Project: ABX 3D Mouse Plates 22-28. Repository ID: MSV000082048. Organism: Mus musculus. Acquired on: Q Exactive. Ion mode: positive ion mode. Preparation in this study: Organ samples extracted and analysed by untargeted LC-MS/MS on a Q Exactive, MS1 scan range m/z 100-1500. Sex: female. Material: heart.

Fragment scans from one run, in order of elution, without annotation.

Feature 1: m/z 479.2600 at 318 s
* 479.260  1.000
* 184.073  0.112
* 392.375  0.067
* 285.044  0.065
* 337.274  0.057
* 259.060  0.056
* 100.963  0.050
* 81.056  0.050
* 165.819  0.048

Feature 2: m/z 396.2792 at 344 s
* 396.280  1.000
* 184.073  0.058
* 81.070  0.045
* 71.086  0.042
* 95.085  0.038
* 93.070  0.037
* 303.230  0.034
* 107.049  0.033
* 95.049  0.031
* 67.054  0.030
* 105.070  0.028
* 267.957  0.028
* 320.674  0.027
* 99.027  0.027
* 71.037  0.024
* 86.965  0.021
* 70.877  0.021

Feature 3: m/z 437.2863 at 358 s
* 437.287  1.000
* 184.073  0.694
* 86.096  0.124
* 177.010  0.078
* 317.142  0.073
* 240.101  0.071
* 120.942  0.070
* 159.080  0.067

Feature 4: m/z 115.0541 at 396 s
* 74.938  1.000
* 72.937  0.872
* 115.054  0.871
* 73.938  0.307
* 92.948  0.306
* 90.948  0.253
* 71.029  0.160
* 91.948  0.091
* 56.965  0.074
* 57.935  0.071
* 73.930  0.041
* 55.055  0.038
* 70.065  0.038
* 108.958  0.031
* 69.070  0.026
* 73.065  0.024

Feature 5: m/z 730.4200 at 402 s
* 184.073  1.000
* 86.096  0.568
* 547.360  0.294
* 671.353  0.097
* 146.981  0.087
* 125.000  0.057
* 185.076  0.044
* 104.107  0.034
* 548.364  0.034
* 71.073  0.032
* 135.080  0.026

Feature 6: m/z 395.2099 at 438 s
* 377.200  1.000
* 84.960  0.939
* 378.202  0.109
* 395.213  0.081
* 102.970  0.077
* 81.070  0.044
* 143.071  0.037
* 95.085  0.032

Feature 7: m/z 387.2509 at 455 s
* 387.248  1.000
* 67.055  0.061
* 70.974  0.053

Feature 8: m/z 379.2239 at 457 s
* 379.224  1.000
* 184.073  0.075
* 311.226  0.065
* 322.210  0.062
* 108.121  0.059

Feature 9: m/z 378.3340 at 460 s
* 378.335  1.000
* 184.073  0.024
* 147.827  0.018
* 115.144  0.017

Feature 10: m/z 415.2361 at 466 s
* 313.204  1.000
* 331.216  0.333
* 184.074  0.272
* 295.193  0.237
* 369.230  0.068
* 314.209  0.063
* 291.312  0.053
* 274.249  0.051
* 187.001  0.050
* 364.961  0.050
* 363.931  0.049
* 56.908  0.039

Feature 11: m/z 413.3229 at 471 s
* 413.323  1.000
* 184.073  0.119
* 86.097  0.026
* 233.867  0.025
* 217.055  0.023

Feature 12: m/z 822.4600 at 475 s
* 184.073  1.000
* 86.097  0.273
* 327.227  0.221
* 88.997  0.052
* 146.982  0.052
* 638.444  0.050
* 125.000  0.044
* 185.077  0.037
* 822.471  0.035
* 87.100  0.022
* 60.081  0.021
* 62.982  0.020

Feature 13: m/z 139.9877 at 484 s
* 116.972  1.000
* 74.097  0.221
* 57.935  0.165
* 98.961  0.087
* 139.988  0.050
* 72.937  0.036

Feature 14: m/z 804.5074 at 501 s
* 184.073  1.000
* 86.096  0.500
* 146.982  0.366
* 621.445  0.165
* 125.000  0.064

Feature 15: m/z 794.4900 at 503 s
* 184.073  1.000
* 86.096  0.349
* 185.077  0.206
* 186.078  0.186
* 146.982  0.103
* 611.430  0.072
* 125.000  0.024

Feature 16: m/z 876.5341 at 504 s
* 184.073  1.000
* 86.097  0.456
* 146.982  0.194
* 185.077  0.053
* 649.265  0.046
* 296.788  0.044
* 518.234  0.040
* 287.762  0.040
* 375.888  0.039
* 116.865  0.033
* 57.013  0.029

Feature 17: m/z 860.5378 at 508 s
* 184.073  1.000
* 86.096  0.345
* 146.981  0.120
* 125.000  0.096
* 185.077  0.051
* 71.073  0.034
* 118.967  0.021
* 60.081  0.020

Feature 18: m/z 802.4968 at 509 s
* 184.073  1.000
* 86.096  0.597
* 146.982  0.158
* 619.427  0.074
* 185.075  0.067
* 146.094  0.046
* 190.063  0.043
* 215.754  0.042
* 391.767  0.041
* 294.710  0.039
* 172.930  0.039
* 125.141  0.036

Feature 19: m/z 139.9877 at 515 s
* 116.972  1.000
* 74.097  0.293
* 57.935  0.153
* 98.961  0.083
* 139.988  0.047
* 72.937  0.039
* 114.089  0.029
* 113.964  0.023
* 98.071  0.022

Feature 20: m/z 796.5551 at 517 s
* 184.073  1.000
* 264.268  0.223
* 86.096  0.102
* 252.268  0.040
* 616.608  0.022

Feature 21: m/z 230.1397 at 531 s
* 230.142  1.000
* 148.087  0.095
* 189.113  0.092
* 66.029  0.070
* 58.066  0.056

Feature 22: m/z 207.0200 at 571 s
* 115.964  1.000
* 133.975  0.282
* 184.001  0.129
* 165.113  0.120
* 165.991  0.063
* 156.990  0.061
* 148.087  0.024
* 166.097  0.023
* 124.087  0.023

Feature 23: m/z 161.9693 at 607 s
* 94.328  1.000
* 74.869  0.840
* 74.488  0.773
* 61.514  0.755

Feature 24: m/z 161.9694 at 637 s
* 66.988  1.000

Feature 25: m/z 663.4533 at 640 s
* 495.264  1.000
* 439.202  0.698
* 383.141  0.582
* 551.331  0.550
* 57.070  0.393
* 327.078  0.303
* 607.388  0.103
* 496.272  0.098
* 552.333  0.087
* 206.023  0.058
* 281.819  0.051
* 84.103  0.048
* 165.962  0.047
* 62.909  0.041
* 54.954  0.040

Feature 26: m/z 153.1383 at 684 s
* 153.139  1.000
* 89.002  0.182

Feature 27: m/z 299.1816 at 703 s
* 299.182  1.000
* 90.976  0.106
* 253.176  0.089
* 243.813  0.052

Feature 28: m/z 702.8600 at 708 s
* 226.951  1.000
* 158.964  0.557
* 90.977  0.509
* 362.926  0.109
* 184.073  0.085
* 294.938  0.052
* 227.955  0.022
